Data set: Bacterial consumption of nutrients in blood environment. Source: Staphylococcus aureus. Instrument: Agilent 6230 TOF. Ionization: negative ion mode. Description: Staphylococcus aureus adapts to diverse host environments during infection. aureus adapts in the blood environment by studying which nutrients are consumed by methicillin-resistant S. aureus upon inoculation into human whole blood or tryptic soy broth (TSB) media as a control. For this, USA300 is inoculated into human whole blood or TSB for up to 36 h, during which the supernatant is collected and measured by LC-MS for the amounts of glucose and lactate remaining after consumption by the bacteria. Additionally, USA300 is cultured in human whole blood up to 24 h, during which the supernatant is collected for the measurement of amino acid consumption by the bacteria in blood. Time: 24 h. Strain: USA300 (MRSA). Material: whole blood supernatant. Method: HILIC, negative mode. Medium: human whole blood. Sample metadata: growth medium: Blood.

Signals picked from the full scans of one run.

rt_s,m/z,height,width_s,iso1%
431,1021.623,1.0e4,4,-
431,722.806,8.0e3,7,-
432,181.975,1.0e4,22,-
432,1128.703,8.1e3,40,-
433,540.329,2.0e4,16,-
433,608.318,1.1e4,16,-
433,301.062,8.8e3,57,-
433,916.749,5.9e3,38,72
434,216.933,2.8e4,33,-
434,218.934,2.1e4,43,-
434,924.741,1.4e4,46,35
434,134.864,6.6e3,45,-
434,132.866,6.3e3,116,-
434,182.986,6.1e3,20,-
435,301.000,2.9e4,50,17
435,738.791,8.1e3,19,57
435,676.305,6.9e3,15,-
436,806.775,9.2e3,31,51
436,696.814,9.0e3,34,-
436,773.797,8.4e3,39,-
436,1022.707,7.7e3,10,-
436,882.764,7.4e3,46,66
436,240.086,5.9e3,47,-
437,541.333,7.7e3,13,-
437,140.986,7.6e3,61,-
438,898.737,6.5e3,41,-
439,180.051,2.3e4,11,-
439,992.729,1.0e4,43,46
439,316.010,6.3e3,13,-
439,670.806,5.9e3,21,-
440,704.805,3.0e4,155,27
440,772.793,2.8e4,48,-
440,814.776,8.7e3,43,-
440,858.765,8.5e3,49,-
441,111.854,6.9e3,10,-
442,856.753,2.1e4,142,-
442,154.975,8.5e3,7,-
442,874.760,7.5e3,38,48
442,890.736,6.5e3,13,61
442,605.142,6.3e3,101,-
442,848.760,6.2e3,36,-
443,738.773,7.8e3,4,-
443,780.772,7.6e3,25,-
443,1144.673,6.8e3,38,-
443,754.768,6.0e3,7,-
444,181.978,6.7e3,6,-
446,1026.689,6.8e3,131,-
446,712.783,6.7e3,18,-
448,1092.663,8.4e3,113,-
450,570.831,9.5e3,166,-
450,754.756,8.6e3,6,-
452,874.736,9.5e3,116,-
453,872.728,2.2e4,92,-
454,958.696,8.0e3,61,-
454,796.746,7.2e3,32,-
454,1042.665,6.8e3,7,-
455,366.870,6.8e3,9,-
456,791.488,1.2e4,19,-
456,822.729,1.0e4,72,-
456,873.731,6.7e3,102,-
457,804.740,2.5e4,86,-
457,366.867,8.0e3,61,-
457,889.705,6.7e3,72,-
457,1110.651,6.0e3,80,-
457,864.725,5.9e3,51,-
458,1040.652,1.0e4,67,-
459,792.492,6.4e3,15,-
460,668.766,2.4e4,63,-
460,752.728,1.7e4,57,-
460,434.855,9.5e3,68,-
461,432.855,3.1e4,86,-
461,448.830,1.6e4,55,-
461,586.805,1.0e4,70,-
461,686.768,7.3e3,23,-
462,516.817,2.3e4,65,17
462,904.678,1.2e4,58,48
462,380.843,7.0e3,47,-
463,212.920,2.6e4,70,-
463,820.715,2.0e4,59,-
463,602.781,8.5e3,47,-
463,1056.631,7.6e3,59,-
463,990.664,6.8e3,58,-
464,836.690,1.1e4,52,-
464,972.664,1.1e4,59,-
464,532.791,9.7e3,46,-
464,974.675,8.4e3,40,-
464,920.657,7.4e3,47,-
464,1124.618,6.9e3,53,-
465,364.868,2.6e4,66,-
465,518.817,7.8e3,66,-
465,653.797,7.5e3,95,-
466,770.737,6.8e3,57,-
466,686.764,6.7e3,32,-
467,296.881,1.2e4,61,-
467,805.744,9.4e3,83,-
467,350.894,9.0e3,118,-
467,282.908,8.1e3,23,-
467,880.707,6.5e3,38,-
468,684.741,1.1e4,50,-
468,812.721,6.8e3,42,-
469,1192.603,7.0e3,65,-
470,600.778,1.7e4,62,22
470,670.774,9.4e3,39,-
470,821.719,7.1e3,56,-
470,1194.604,6.1e3,17,-
471,737.757,7.9e3,70,-
471,616.754,7.1e3,41,-
472,738.760,1.2e4,62,-
472,906.696,8.8e3,70,-
472,988.643,7.5e3,46,43
472,728.758,6.9e3,67,-
473,956.690,1.4e4,83,54
473,502.843,1.0e4,106,-
473,450.829,6.0e3,59,-
473,1058.645,5.9e3,52,-
474,768.706,7.1e3,50,-
474,1126.636,6.2e3,75,-
474,1142.620,6.2e3,68,-
476,584.804,2.8e4,79,-
477,736.753,2.7e4,75,-
477,888.702,2.0e4,65,-
477,806.746,1.2e4,81,-
477,838.714,8.9e3,59,-
477,846.726,7.7e3,106,-
478,890.710,1.1e4,58,-
478,754.745,9.1e3,31,-
478,914.713,6.7e3,134,-
479,282.906,8.4e3,70,-
481,922.679,6.7e3,39,-
482,1021.615,9.4e3,11,-
482,1176.624,6.7e3,77,76
483,720.779,2.9e4,113,-
483,1108.640,8.5e3,79,61
484,796.742,7.6e3,69,-
485,1024.676,1.2e4,107,52
485,1022.645,7.7e3,5,-
485,941.701,6.4e3,10,-
486,237.086,6.5e3,21,-
487,778.741,8.1e3,123,-
488,266.930,7.2e3,10,-
488,907.715,6.0e3,90,-
490,654.796,1.1e4,98,-
490,265.938,6.3e3,76,-
492,754.762,8.7e3,32,-
493,652.792,3.3e4,90,-
493,712.780,8.3e3,120,-
493,930.686,6.1e3,64,-
494,1038.002,7.9e3,35,-
494,670.782,7.2e3,13,-
495,1021.630,1.1e4,4,-
495,1035.833,7.7e3,13,-
497,568.830,3.2e4,180,-
497,721.784,8.2e3,126,-
497,334.921,7.4e3,59,-
497,754.752,7.3e3,8,-
497,763.761,6.1e3,83,-
499,864.727,7.2e3,59,-
500,486.870,8.7e3,174,-
500,1042.670,7.4e3,81,-
500,941.677,7.1e3,25,-
500,1119.701,6.1e3,177,-
501,939.635,1.7e4,37,-
501,638.820,9.4e3,165,-
501,942.712,7.5e3,78,-
502,1017.660,2.9e4,20,63
502,790.770,9.9e3,153,-
504,722.784,1.0e4,152,26
504,1008.700,9.7e3,138,-
504,237.084,6.5e3,12,-
504,569.838,5.9e3,134,-
505,266.933,8.9e3,127,-
506,418.881,8.2e3,197,-
506,90.133,6.0e3,7,-
507,788.766,2.4e4,141,-
507,940.702,1.7e4,117,-
507,182.988,6.5e3,39,-
509,1022.673,7.9e3,15,60
510,857.756,7.4e3,78,-
510,958.713,6.6e3,51,-
511,762.764,9.0e3,159,-
511,789.771,8.0e3,133,-
513,1035.727,6.4e3,23,-
513,982.698,6.0e3,127,-
514,738.782,8.8e3,53,-
514,890.730,8.6e3,48,-
514,1144.673,7.7e3,68,-
514,1160.646,7.7e3,104,-
514,637.823,6.7e3,179,-
515,1022.697,8.1e3,13,-
518,764.782,6.0e3,35,-
522,806.768,8.3e3,30,-
524,706.806,9.1e3,111,-
524,941.702,6.4e3,38,-
525,1076.686,8.5e3,138,-
525,780.765,7.8e3,80,64
525,554.857,7.6e3,99,-
525,773.795,7.0e3,66,-
525,145.976,5.9e3,11,-
526,636.818,3.1e4,151,-
526,840.779,1.9e4,71,-
527,622.844,8.1e3,84,-
527,830.750,7.9e3,139,-
528,774.793,8.8e3,96,-
528,792.855,6.9e3,21,-
529,764.789,7.7e3,49,-
529,942.725,6.3e3,61,-
530,1060.710,7.5e3,62,55
530,950.740,5.9e3,17,-
531,824.804,1.3e4,54,-
531,892.788,7.8e3,47,-
531,1120.697,6.2e3,100,-
532,908.765,1.2e4,67,-
532,402.909,6.0e3,33,-
533,1022.671,8.5e3,12,-
533,976.749,8.1e3,62,44
533,689.834,6.6e3,60,-
534,866.780,6.3e3,48,-
535,690.829,6.6e3,76,-
536,882.759,7.9e3,71,-
536,212.956,7.8e3,17,-
537,798.799,8.8e3,43,-
537,333.934,6.1e3,6,-
538,646.852,6.2e3,48,-
539,696.798,7.5e3,89,-
539,841.779,6.3e3,63,-
540,688.831,2.7e4,63,-
540,756.818,2.0e4,62,26
540,662.827,1.0e4,59,35
540,136.986,9.6e3,47,-
540,588.896,9.6e3,36,-
540,898.735,7.5e3,98,-
540,526.855,7.4e3,49,-
540,808.825,6.5e3,39,-
541,672.857,1.7e4,55,-
541,1128.693,6.3e3,46,-
543,1021.621,1.1e4,10,-
543,842.778,6.2e3,72,-
544,604.870,2.5e4,50,-
544,730.814,1.1e4,42,-
544,740.841,1.0e4,48,-
544,390.880,7.1e3,48,-
544,654.818,6.6e3,20,-
544,680.821,6.2e3,41,-
545,452.921,1.8e4,47,-
545,594.842,7.6e3,52,-
546,154.974,1.3e4,142,-
546,643.414,7.8e3,183,-
546,1038.002,7.7e3,72,-
546,385.938,7.0e3,128,-
548,694.777,8.9e3,162,-
548,458.867,7.4e3,48,-
549,218.934,1.8e4,55,-
550,678.802,1.1e4,85,-
550,746.788,1.1e4,80,-
551,610.816,1.0e4,63,-
551,814.774,9.1e3,69,-
551,542.830,8.9e3,90,-
551,334.922,7.3e3,19,-
551,238.930,6.9e3,64,-
552,339.223,1.0e4,14,-
552,207.086,6.3e3,6,-
553,216.933,2.3e4,60,-
553,111.873,7.4e3,11,-
554,306.918,6.3e3,48,-
555,846.732,6.1e3,15,-
557,178.840,7.4e3,56,-
557,710.755,6.5e3,125,-
562,265.941,6.9e3,34,-
562,204.087,5.9e3,22,-
563,366.138,2.6e4,23,20
563,784.827,1.0e4,14,-
563,338.079,6.5e3,26,-
564,344.960,1.6e4,17,-
564,298.151,1.4e4,35,-
564,253.094,1.1e4,25,-
564,351.091,1.1e4,22,-
564,480.133,9.7e3,13,-
564,580.869,8.5e3,14,-
564,800.802,8.3e3,18,-
564,936.775,6.4e3,6,-
564,664.828,6.3e3,53,-
564,786.824,6.0e3,13,-
565,328.985,1.7e4,14,-
565,632.881,1.1e4,15,-
565,548.920,1.1e4,13,-
565,700.867,1.0e4,11,-
565,207.087,9.7e3,19,-
565,396.972,9.7e3,13,-
565,852.814,8.0e3,10,-
565,616.908,7.7e3,17,-
565,650.860,7.0e3,58,-
565,952.749,6.2e3,15,-
566,260.997,2.7e4,13,-
566,480.934,1.4e4,15,-
566,496.908,1.1e4,15,-
566,428.921,9.7e3,13,-
566,768.853,9.0e3,9,-
566,732.819,7.6e3,11,-
566,868.788,7.2e3,13,-
566,241.012,6.8e3,15,-
566,684.894,6.4e3,13,-
566,792.846,6.1e3,50,-
566,248.041,6.1e3,12,-
567,412.946,1.5e4,15,-
567,276.973,1.5e4,13,-
567,198.011,1.3e4,81,-
567,564.895,1.2e4,15,-
567,1022.724,8.7e3,8,-
567,648.855,7.9e3,15,-
567,322.087,7.1e3,10,-
567,498.913,6.6e3,62,-
567,296.978,6.5e3,18,-
567,884.764,5.9e3,20,-
568,280.111,2.2e4,33,-
568,716.841,1.1e4,16,-
568,177.062,6.6e3,32,-
568,816.779,6.3e3,31,-
568,517.255,6.3e3,38,-
569,269.088,1.4e4,33,-
569,1022.709,8.3e3,7,-
570,250.129,6.4e3,21,-
572,223.079,1.2e4,23,-
572,332.989,1.0e4,7,-
572,331.002,9.8e3,40,-
572,693.438,6.2e3,31,-
573,90.133,8.7e3,13,-
573,933.591,6.5e3,47,-
574,181.977,1.4e4,81,-
576,792.849,6.2e3,23,-
577,1024.674,6.7e3,33,-
577,362.940,6.6e3,94,-
578,778.740,8.2e3,115,-
578,105.960,7.3e3,184,-
579,710.752,9.3e3,108,-
580,1021.634,1.1e4,18,-
581,806.741,8.7e3,45,36
582,738.754,8.2e3,99,-
582,822.717,7.1e3,92,-
582,940.674,7.0e3,8,-
583,654.792,8.1e3,122,-
583,350.895,8.0e3,75,-
583,862.699,6.4e3,78,-
583,658.748,6.3e3,18,-
583,904.687,5.9e3,12,-
584,972.664,7.4e3,72,-
584,754.741,6.8e3,21,-
585,941.648,6.7e3,46,-
587,1017.658,1.1e4,20,73
587,1021.624,1.1e4,18,-
588,949.670,1.7e4,18,64
588,820.714,1.2e4,73,-
588,888.698,1.0e4,75,-
588,250.124,7.4e3,12,-
588,906.677,6.2e3,78,-
589,939.638,1.3e4,27,-
589,220.946,8.7e3,16,-
590,794.715,8.3e3,87,-
590,940.658,8.2e3,44,-
590,193.082,6.8e3,44,-
590,810.696,6.5e3,21,-
590,283.005,6.0e3,8,-
591,251.096,7.6e3,46,-
591,890.704,7.0e3,43,-
591,686.749,6.5e3,19,-
592,670.768,8.6e3,90,-
592,196.025,6.6e3,40,-
594,988.640,6.0e3,35,-
595,250.118,9.3e3,14,-
595,518.818,8.9e3,75,-
596,1038.007,8.7e3,67,-
596,838.694,6.8e3,59,-
598,364.869,2.7e4,78,-
598,516.818,2.3e4,75,-
598,253.032,7.9e3,11,-
599,668.767,1.8e4,74,-
599,904.676,8.4e3,61,-
600,768.706,8.0e3,60,-
601,532.792,1.3e4,54,-
601,90.134,1.0e4,27,-
601,742.705,7.5e3,65,-
601,251.100,6.9e3,4,-
601,340.234,6.2e3,8,-
602,600.779,1.7e4,69,-
602,296.882,1.6e4,69,-
602,684.742,1.2e4,65,-
602,434.856,8.6e3,95,-
602,602.781,8.3e3,72,-
602,878.676,6.8e3,76,-
603,922.657,5.9e3,49,-
604,331.082,8.5e3,48,-
605,339.227,2.3e4,99,-
605,364.087,2.2e4,30,-
605,151.050,2.2e4,166,-
605,296.099,1.8e4,44,-
605,752.729,1.3e4,70,34
605,404.266,9.5e3,103,-
605,836.691,9.2e3,64,44
605,616.757,8.3e3,66,-
605,216.021,6.2e3,48,-
606,770.709,6.5e3,44,-
